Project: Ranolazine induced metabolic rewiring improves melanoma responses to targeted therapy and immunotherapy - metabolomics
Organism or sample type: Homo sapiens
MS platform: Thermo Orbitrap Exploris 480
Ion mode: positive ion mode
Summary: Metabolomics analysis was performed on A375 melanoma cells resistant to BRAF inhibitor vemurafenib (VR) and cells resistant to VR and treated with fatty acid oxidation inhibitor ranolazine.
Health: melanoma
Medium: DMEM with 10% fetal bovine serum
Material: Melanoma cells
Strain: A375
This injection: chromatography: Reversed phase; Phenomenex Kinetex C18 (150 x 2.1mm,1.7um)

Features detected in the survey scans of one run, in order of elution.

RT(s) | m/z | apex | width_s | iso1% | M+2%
227 | 342.264 | 9.8e4 | 1 | - | -
227 | 186.149 | 9.8e4 | 2 | - | -
227 | 194.154 | 8.8e4 | 2 | - | -
227 | 330.163 | 8.7e4 | 3 | - | -
227 | 822.600 | 8.7e4 | 2 | - | -
227 | 742.575 | 8.4e4 | 2 | 73 | -
227 | 315.084 | 8.0e4 | 2 | - | -
227 | 175.090 | 7.0e4 | 2 | - | -
227 | 136.062 | 6.8e4 | 2 | - | -
227 | 176.143 | 6.7e4 | 2 | - | -
227 | 170.118 | 6.3e4 | 2 | - | -
228 | 230.140 | 6.5e5 | 1 | - | -
228 | 121.966 | 5.4e5 | 1 | - | -
228 | 798.542 | 4.2e5 | 1 | - | -
228 | 103.955 | 4.0e5 | 1 | - | -
228 | 441.189 | 2.7e5 | 1 | - | -
228 | 224.989 | 2.6e5 | 4 | - | -
228 | 796.527 | 2.1e5 | 1 | - | -
228 | 770.510 | 1.9e5 | 1 | 81 | -
228 | 131.118 | 1.6e5 | 3 | - | -
228 | 158.118 | 1.5e5 | 3 | - | -
228 | 115.087 | 1.5e5 | 3 | - | -
228 | 189.113 | 1.1e5 | 3 | - | -
228 | 254.248 | 9.9e4 | 3 | - | -
228 | 255.232 | 8.6e4 | 2 | - | -
228 | 692.523 | 6.5e4 | 2 | - | -
228 | 226.217 | 2.9e5 | 1 | - | -
228 | 354.932 | 2.4e5 | 1 | - | -
228 | 131.033 | 5.1e5 | 3 | - | -
228 | 115.964 | 9.3e5 | 2 | - | -
228 | 119.029 | 9.0e5 | 1 | - | -
228 | 444.764 | 6.4e5 | 2 | 49 | -
228 | 264.132 | 6.2e5 | 2 | - | -
228 | 394.743 | 5.7e5 | 2 | - | -
228 | 432.764 | 5.6e5 | 2 | 82 | -
228 | 128.951 | 4.6e5 | 3 | - | -
228 | 346.666 | 4.4e5 | 2 | - | -
228 | 450.228 | 3.2e5 | 3 | - | -
228 | 423.759 | 3.1e5 | 3 | - | -
228 | 219.033 | 2.9e5 | 2 | - | -
228 | 303.904 | 2.8e5 | 3 | - | -
228 | 415.132 | 2.7e5 | 2 | - | -
228 | 81.047 | 2.6e5 | 2 | - | -
229 | 359.819 | 9.8e5 | 3 | - | -
229 | 418.748 | 9.7e5 | 2 | - | -
229 | 114.964 | 9.3e5 | 4 | - | -
229 | 122.964 | 9.1e5 | 3 | - | -
229 | 114.967 | 8.9e5 | 4 | - | -
229 | 140.962 | 8.6e5 | 2 | - | -
229 | 227.411 | 7.8e5 | 1 | - | -
229 | 113.029 | 7.8e5 | 1 | - | -
229 | 493.729 | 7.7e5 | 2 | 74 | -
229 | 480.215 | 6.7e5 | 1 | - | -
229 | 505.749 | 6.6e5 | 2 | - | -
229 | 92.504 | 6.1e5 | 3 | - | -
229 | 100.014 | 6.0e5 | 2 | - | -
229 | 113.528 | 5.7e5 | 2 | - | -
229 | 327.919 | 5.6e5 | 2 | - | -
229 | 125.536 | 5.6e5 | 4 | - | -
229 | 405.750 | 5.6e5 | 1 | - | -
229 | 492.721 | 5.4e5 | 2 | 67 | -
229 | 228.008 | 5.1e5 | 2 | - | -
229 | 333.931 | 5.1e5 | 2 | - | -
229 | 67.996 | 4.9e5 | 3 | - | -
229 | 443.756 | 4.8e5 | 2 | - | -
229 | 157.974 | 4.7e5 | 2 | - | -
229 | 270.106 | 4.3e5 | 3 | - | -
229 | 501.234 | 4.2e5 | 2 | - | -
229 | 441.277 | 4.2e5 | 3 | - | -
229 | 386.750 | 4.1e5 | 1 | - | -
229 | 98.016 | 4.1e5 | 4 | - | -
229 | 405.824 | 4.0e5 | 2 | - | -
229 | 392.733 | 4.0e5 | 1 | 54 | -
229 | 96.961 | 3.9e5 | 2 | - | -
229 | 379.251 | 3.3e5 | 2 | 58 | -
229 | 392.259 | 2.9e5 | 3 | - | -
229 | 787.039 | 2.3e5 | 2 | - | -
229 | 69.495 | 2.0e5 | 2 | - | -
229 | 343.286 | 9.9e5 | 4 | - | -
229 | 196.017 | 9.7e5 | 4 | - | -
229 | 203.022 | 8.3e5 | 3 | - | -
229 | 117.530 | 7.0e5 | 3 | - | -
229 | 433.819 | 6.8e5 | 2 | - | -
229 | 142.991 | 6.6e5 | 2 | - | -
229 | 386.733 | 6.5e5 | 2 | 53 | -
229 | 167.986 | 6.5e5 | 3 | - | -
229 | 406.758 | 6.3e5 | 2 | 54 | -
229 | 164.991 | 6.1e5 | 1 | - | -
229 | 155.987 | 5.8e5 | 3 | - | -
229 | 456.168 | 5.4e5 | 1 | - | -
229 | 143.981 | 5.4e5 | 2 | - | -
229 | 153.993 | 5.3e5 | 2 | - | -
229 | 108.023 | 5.2e5 | 4 | - | -
229 | 213.946 | 4.6e5 | 2 | - | -
229 | 331.914 | 4.1e5 | 2 | - | -
229 | 197.001 | 4.0e5 | 4 | - | -
229 | 424.767 | 3.9e5 | 2 | - | -
229 | 222.033 | 3.9e5 | 3 | - | -
229 | 488.226 | 3.8e5 | 3 | - | -
229 | 120.526 | 3.6e5 | 3 | - | -
229 | 410.751 | 3.5e5 | 3 | - | -
229 | 364.798 | 3.4e5 | 2 | - | -
229 | 290.887 | 3.3e5 | 3 | - | -
229 | 474.212 | 3.3e5 | 2 | - | -
229 | 419.766 | 3.3e5 | 2 | - | -
229 | 77.001 | 3.3e5 | 3 | - | -
229 | 366.798 | 3.2e5 | 3 | - | -
229 | 352.291 | 3.1e5 | 3 | - | -
229 | 411.758 | 3.1e5 | 2 | - | -
229 | 268.661 | 2.9e5 | 4 | - | -
229 | 137.000 | 2.7e5 | 2 | - | -
229 | 538.723 | 2.4e5 | 1 | - | -
229 | 173.985 | 2.4e5 | 3 | - | -
229 | 226.012 | 8.6e5 | 2 | - | -
229 | 129.536 | 8.5e5 | 4 | - | -
229 | 449.727 | 7.7e5 | 2 | - | -
229 | 145.954 | 7.2e5 | 1 | - | -
229 | 405.740 | 6.8e5 | 3 | 68 | -
229 | 288.889 | 5.7e5 | 2 | - | -
229 | 286.892 | 5.3e5 | 2 | - | -
229 | 131.022 | 5.3e5 | 2 | - | -
229 | 100.932 | 5.1e5 | 2 | - | -
229 | 84.081 | 4.8e5 | 6 | - | -
229 | 133.530 | 4.7e5 | 2 | - | -
229 | 504.721 | 4.6e5 | 2 | - | -
229 | 445.772 | 4.2e5 | 3 | - | -
229 | 464.722 | 4.1e5 | 2 | - | -
229 | 69.994 | 3.6e5 | 2 | - | -
229 | 411.740 | 3.3e5 | 2 | - | -
229 | 403.743 | 3.2e5 | 2 | - | -
229 | 345.931 | 3.0e5 | 3 | - | -
229 | 206.018 | 2.7e5 | 3 | - | -
229 | 115.979 | 2.6e5 | 4 | - | -
229 | 133.032 | 2.6e5 | 3 | - | -
229 | 155.974 | 2.5e5 | 4 | - | -
229 | 491.210 | 2.3e5 | 2 | - | -
230 | 167.013 | 9.8e5 | 1 | - | -
230 | 139.041 | 9.4e5 | 2 | - | -
230 | 87.004 | 8.6e5 | 3 | - | -
230 | 430.748 | 7.2e5 | 2 | 62 | -
230 | 169.006 | 6.9e5 | 4 | - | -
230 | 91.009 | 6.5e5 | 3 | - | -
230 | 291.885 | 6.1e5 | 2 | - | -
230 | 429.213 | 5.3e5 | 2 | - | -
230 | 96.515 | 5.3e5 | 2 | - | -
230 | 419.250 | 5.0e5 | 3 | - | -
230 | 133.033 | 4.9e5 | 2 | - | -
230 | 392.743 | 4.6e5 | 2 | - | -
230 | 178.991 | 4.5e5 | 4 | - | -
230 | 318.792 | 4.3e5 | 2 | - | -
230 | 332.911 | 4.2e5 | 2 | - | -
230 | 113.519 | 3.9e5 | 3 | - | -
230 | 127.979 | 3.9e5 | 5 | - | -
230 | 413.780 | 3.6e5 | 2 | - | -
230 | 412.748 | 3.4e5 | 2 | - | -
230 | 69.495 | 3.3e5 | 2 | - | -
230 | 860.510 | 3.2e5 | 2 | - | -
230 | 398.766 | 3.1e5 | 2 | - | -
230 | 274.625 | 3.0e5 | 2 | - | -
230 | 313.929 | 2.9e5 | 4 | - | -
230 | 120.026 | 2.8e5 | 2 | - | -
230 | 157.006 | 2.6e5 | 3 | - | -
230 | 89.003 | 2.5e5 | 3 | - | -
230 | 172.006 | 9.3e5 | 3 | - | -
230 | 117.960 | 6.9e5 | 5 | - | -
230 | 175.492 | 6.6e5 | 2 | - | -
230 | 478.330 | 5.7e5 | 2 | - | -
230 | 101.509 | 5.3e5 | 3 | - | -
230 | 343.788 | 4.4e5 | 3 | - | -
230 | 504.345 | 4.0e5 | 3 | - | -
230 | 114.526 | 3.1e5 | 2 | - | -
230 | 409.260 | 3.1e5 | 2 | - | -
230 | 92.014 | 3.0e5 | 3 | - | -
230 | 78.999 | 2.7e5 | 4 | - | -
230 | 752.559 | 2.6e5 | 5 | - | -
230 | 206.014 | 2.5e5 | 3 | - | -
230 | 89.011 | 7.7e5 | 4 | - | -
230 | 72.937 | 4.3e5 | 2 | - | -
230 | 255.939 | 2.9e5 | 2 | - | -
230 | 392.757 | 2.2e5 | 1 | - | -
230 | 254.645 | 2.0e5 | 4 | - | -
230 | 119.025 | 5.8e5 | 4 | - | -
230 | 101.071 | 5.0e5 | 1 | - | -
230 | 113.029 | 4.8e5 | 2 | - | -
230 | 83.536 | 3.6e5 | 5 | - | -
230 | 201.991 | 2.7e5 | 5 | - | -
231 | 94.546 | 6.3e5 | 1 | - | -
231 | 111.530 | 5.5e5 | 2 | - | -
231 | 74.531 | 3.1e5 | 6 | - | -
231 | 300.921 | 1.8e5 | 2 | - | -
231 | 239.237 | 1.6e5 | 3 | - | -
231 | 234.957 | 4.4e5 | 10 | - | -
231 | 296.965 | 3.1e5 | 4 | - | -
231 | 417.847 | 3.0e5 | 3 | - | -
231 | 74.032 | 2.6e5 | 6 | - | -
231 | 385.754 | 2.2e5 | 4 | - | -
231 | 128.019 | 1.6e5 | 4 | - | -
231 | 151.035 | 1.0e6 | 5 | - | -
231 | 91.006 | 8.7e5 | 6 | - | -
231 | 227.411 | 8.4e5 | 2 | - | -
231 | 114.558 | 5.3e5 | 3 | - | -
231 | 107.020 | 5.0e5 | 1 | - | -
231 | 82.022 | 3.9e5 | 2 | - | -
231 | 83.037 | 3.1e5 | 2 | - | -
231 | 131.023 | 2.1e5 | 2 | - | -
231 | 184.989 | 1.9e5 | 2 | - | -
231 | 153.033 | 1.9e5 | 4 | - | -
231 | 100.011 | 6.5e5 | 6 | - | -
231 | 94.547 | 5.7e5 | 3 | - | -
231 | 249.593 | 3.9e5 | 5 | - | -
231 | 74.034 | 2.3e5 | 4 | - | -
231 | 92.006 | 2.2e5 | 2 | - | -
231 | 144.957 | 2.1e5 | 2 | - | -
232 | 94.546 | 8.0e5 | 4 | - | -
232 | 124.087 | 5.7e5 | 1 | - | -
232 | 117.028 | 5.0e5 | 1 | - | -
232 | 99.531 | 4.7e5 | 6 | - | -
232 | 441.189 | 3.3e5 | 4 | - | -
232 | 230.890 | 2.2e5 | 3 | - | -
232 | 115.016 | 2.0e5 | 3 | - | -
232 | 277.860 | 2.0e5 | 4 | - | -
232 | 208.015 | 1.6e5 | 3 | - | -
232 | 249.939 | 1.4e5 | 3 | - | -
232 | 103.051 | 1.3e5 | 2 | - | -
232 | 74.096 | 1.2e5 | 4 | - | -
232 | 312.943 | 4.3e5 | 4 | - | -
232 | 174.999 | 3.1e5 | 3 | - | -
232 | 399.770 | 3.0e5 | 3 | - | -
232 | 400.272 | 2.9e5 | 2 | - | -
232 | 96.553 | 2.6e5 | 3 | - | -
232 | 190.979 | 2.3e5 | 6 | - | -
232 | 282.910 | 1.9e5 | 5 | - | -
232 | 169.046 | 1.6e5 | 4 | - | -
232 | 149.953 | 1.3e5 | 5 | - | -
232 | 208.039 | 1.1e5 | 4 | - | -
232 | 123.040 | 7.3e5 | 5 | - | -
232 | 154.486 | 5.5e5 | 3 | - | -
232 | 83.517 | 3.9e5 | 2 | - | -
232 | 83.039 | 3.4e5 | 3 | - | -
232 | 93.504 | 2.3e5 | 5 | - | -
232 | 152.036 | 2.0e5 | 3 | - | -
232 | 412.778 | 1.7e5 | 4 | - | -
232 | 120.026 | 1.3e5 | 3 | - | -
233 | 82.022 | 7.3e5 | 4 | - | -
233 | 123.049 | 4.0e5 | 5 | - | -
233 | 102.533 | 3.6e5 | 4 | - | -
233 | 157.988 | 3.6e5 | 6 | - | -
233 | 84.960 | 2.8e5 | 4 | - | -
233 | 398.762 | 2.4e5 | 3 | 75 | -
233 | 163.491 | 2.1e5 | 4 | - | -
233 | 185.023 | 1.9e5 | 4 | - | -
233 | 129.979 | 1.7e5 | 2 | - | -
233 | 133.033 | 1.4e5 | 2 | - | -
233 | 70.013 | 7.5e5 | 5 | - | -
233 | 74.060 | 3.2e5 | 21 | - | -
233 | 94.502 | 1.9e5 | 2 | - | -
233 | 97.534 | 1.6e5 | 4 | - | -
233 | 104.542 | 6.8e5 | 5 | - | -
233 | 318.887 | 6.2e5 | 5 | - | -
233 | 91.028 | 4.7e5 | 6 | - | -
233 | 97.991 | 3.7e5 | 5 | - | -
233 | 131.055 | 2.6e5 | 3 | - | -
233 | 111.541 | 2.0e5 | 4 | - | -
233 | 103.032 | 1.7e5 | 4 | - | -
233 | 205.632 | 1.4e5 | 3 | - | -
233 | 139.018 | 6.1e5 | 5 | - | -
233 | 173.030 | 4.9e5 | 10 | - | -
233 | 143.997 | 4.0e5 | 5 | - | -
233 | 213.983 | 3.9e5 | 4 | - | -
233 | 302.914 | 1.8e5 | 3 | - | -
233 | 320.883 | 1.7e5 | 4 | - | -
233 | 262.120 | 1.3e5 | 2 | - | -
233 | 215.980 | 1.2e5 | 2 | - | -
233 | 226.146 | 1.1e5 | 2 | - | -
234 | 131.930 | 4.7e5 | 2 | - | -
234 | 170.961 | 2.4e5 | 2 | - | -
234 | 92.522 | 1.6e5 | 4 | - | -
234 | 133.927 | 1.0e5 | 3 | - | -
234 | 102.553 | 3.2e5 | 4 | - | -
234 | 308.858 | 1.2e5 | 2 | - | -
234 | 164.994 | 9.0e4 | 2 | - | -
234 | 241.607 | 6.7e4 | 2 | - | -
234 | 174.957 | 2.4e5 | 4 | - | -
234 | 224.989 | 1.0e5 | 6 | - | -
234 | 156.991 | 6.7e5 | 2 | - | -
234 | 193.989 | 1.8e5 | 8 | - | -
234 | 201.976 | 1.7e5 | 4 | - | -
234 | 120.526 | 1.1e5 | 1 | - | -
235 | 132.004 | 2.8e5 | 10 | - | -
235 | 199.975 | 2.5e5 | 3 | - | -
235 | 113.029 | 1.8e5 | 1 | - | -
235 | 184.003 | 1.8e5 | 2 | - | -
235 | 112.021 | 1.8e5 | 2 | - | -
235 | 130.492 | 1.5e5 | 3 | - | -
235 | 279.159 | 8.2e4 | 3 | - | -
235 | 214.180 | 8.0e4 | 6 | - | -
235 | 203.971 | 7.3e4 | 4 | - | -
235 | 150.014 | 1.7e5 | 10 | - | -
235 | 299.110 | 7.2e4 | 4 | - | -
235 | 208.021 | 5.8e4 | 3 | - | -
235 | 310.113 | 6.5e4 | 3 | - | -
235 | 348.070 | 6.1e4 | 3 | - | -
235 | 403.248 | 5.8e4 | 6 | - | -
236 | 114.017 | 1.2e5 | 4 | - | -
236 | 112.520 | 3.5e5 | 4 | - | -
236 | 165.983 | 1.4e5 | 10 | - | -
236 | 113.029 | 1.3e5 | 4 | - | -
236 | 163.133 | 7.1e4 | 2 | - | -
236 | 392.288 | 6.7e4 | 3 | - | -
236 | 108.962 | 8.9e4 | 5 | - | -
236 | 99.034 | 8.6e4 | 5 | - | -
236 | 133.080 | 6.1e4 | 2 | - | -
236 | 86.060 | 5.4e4 | 2 | - | -
236 | 149.023 | 4.7e4 | 5 | - | -
237 | 74.033 | 8.3e4 | 2 | - | -
237 | 261.465 | 5.7e4 | 2 | - | -
237 | 313.929 | 5.2e4 | 2 | - | -
237 | 167.999 | 8.8e5 | 9 | 6 | -
237 | 144.982 | 8.1e5 | 8 | - | -
237 | 119.029 | 1.7e5 | 1 | - | -
237 | 117.028 | 1.2e5 | 4 | - | -
237 | 116.015 | 6.4e4 | 1 | - | -
237 | 155.003 | 6.3e4 | 8 | - | -
237 | 427.220 | 5.9e4 | 26 | - | -
237 | 68.993 | 8.9e5 | 2 | - | -
237 | 96.011 | 1.4e5 | 8 | - | -
237 | 91.024 | 7.0e4 | 3 | - | -
237 | 201.991 | 6.9e4 | 3 | - | -
237 | 403.214 | 5.7e4 | 5 | - | -
237 | 435.295 | 5.6e4 | 7 | - | -
237 | 94.546 | 2.1e5 | 8 | - | -
237 | 140.951 | 1.5e5 | 8 | - | -
237 | 247.468 | 7.8e4 | 5 | - | -
237 | 239.201 | 5.9e4 | 3 | - | -
237 | 155.975 | 5.0e4 | 4 | - | -
238 | 193.504 | 1.1e5 | 8 | - | -
238 | 166.004 | 5.9e4 | 6 | - | -
238 | 149.988 | 6.3e5 | 9 | - | -
238 | 117.024 | 1.4e5 | 8 | - | -
238 | 311.222 | 5.2e4 | 5 | - | -
238 | 78.999 | 4.5e4 | 4 | - | -
238 | 126.972 | 9.0e5 | 9 | - | -
238 | 181.996 | 1.4e5 | 4 | - | -
238 | 125.964 | 1.1e5 | 8 | - | -
238 | 281.267 | 4.8e4 | 3 | - | -
239 | 68.993 | 6.4e5 | 10 | - | -
239 | 115.527 | 7.3e4 | 9 | - | -
239 | 166.991 | 7.3e4 | 10 | - | -
239 | 112.021 | 6.4e4 | 2 | - | -
239 | 159.121 | 5.2e4 | 4 | - | -
240 | 137.037 | 2.3e5 | 7 | - | -
240 | 168.999 | 1.1e5 | 9 | - | -
240 | 127.972 | 1.0e5 | 9 | - | -
240 | 85.076 | 8.9e4 | 1 | - | -
240 | 403.215 | 6.6e4 | 4 | - | -
240 | 411.021 | 5.0e4 | 1 | - | -
240 | 72.937 | 4.5e4 | 2 | - | -
240 | 172.991 | 1.1e5 | 10 | - | -
240 | 175.018 | 7.0e4 | 7 | - | -
240 | 115.050 | 4.4e4 | 2 | - | -
240 | 90.507 | 9.2e5 | 2 | - | -
240 | 199.029 | 6.9e5 | 8 | 9 | -
240 | 247.943 | 2.0e5 | 9 | - | -
240 | 217.105 | 5.3e4 | 4 | - | -
241 | 194.115 | 3.1e5 | 12 | - | -
241 | 105.016 | 2.3e5 | 7 | - | -
241 | 113.029 | 9.4e4 | 9 | - | -
241 | 275.938 | 5.2e4 | 5 | - | -
241 | 124.978 | 5.1e4 | 4 | - | -
241 | 129.018 | 4.8e4 | 3 | - | -
241 | 130.008 | 6.2e5 | 13 | - | -
241 | 156.991 | 3.4e5 | 10 | - | -
241 | 191.001 | 7.6e4 | 6 | - | -
241 | 163.018 | 6.9e4 | 9 | - | -
241 | 271.283 | 4.8e4 | 5 | - | -
241 | 74.033 | 4.8e4 | 2 | - | -
241 | 125.003 | 4.4e4 | 3 | - | -
241 | 148.019 | 2.4e5 | 11 | - | -
241 | 200.766 | 1.1e5 | 6 | - | -
241 | 106.992 | 7.2e4 | 8 | - | -
241 | 116.976 | 5.3e4 | 9 | - | -
241 | 94.502 | 5.1e4 | 2 | - | -
241 | 179.991 | 4.7e4 | 20 | - | -
241 | 251.201 | 4.4e4 | 5 | - | -
241 | 176.013 | 4.9e5 | 10 | - | -
241 | 125.530 | 1.9e5 | 10 | - | -
241 | 159.006 | 1.7e5 | 10 | - | -
241 | 359.149 | 1.6e5 | 30 | - | -
241 | 171.034 | 1.5e5 | 11 | - | -
242 | 606.532 | 9.5e4 | 5 | 102 | -
242 | 204.045 | 7.7e4 | 5 | - | -
242 | 83.039 | 5.7e4 | 3 | - | -
242 | 111.023 | 6.5e4 | 4 | - | -
242 | 325.921 | 6.2e4 | 10 | - | -
242 | 198.149 | 4.8e4 | 9 | - | -
243 | 112.520 | 1.4e5 | 4 | - | -
243 | 181.996 | 1.4e5 | 5 | - | -
243 | 92.504 | 5.7e4 | 4 | - | -
243 | 143.040 | 4.7e5 | 24 | - | -
243 | 161.050 | 1.6e5 | 11 | - | -
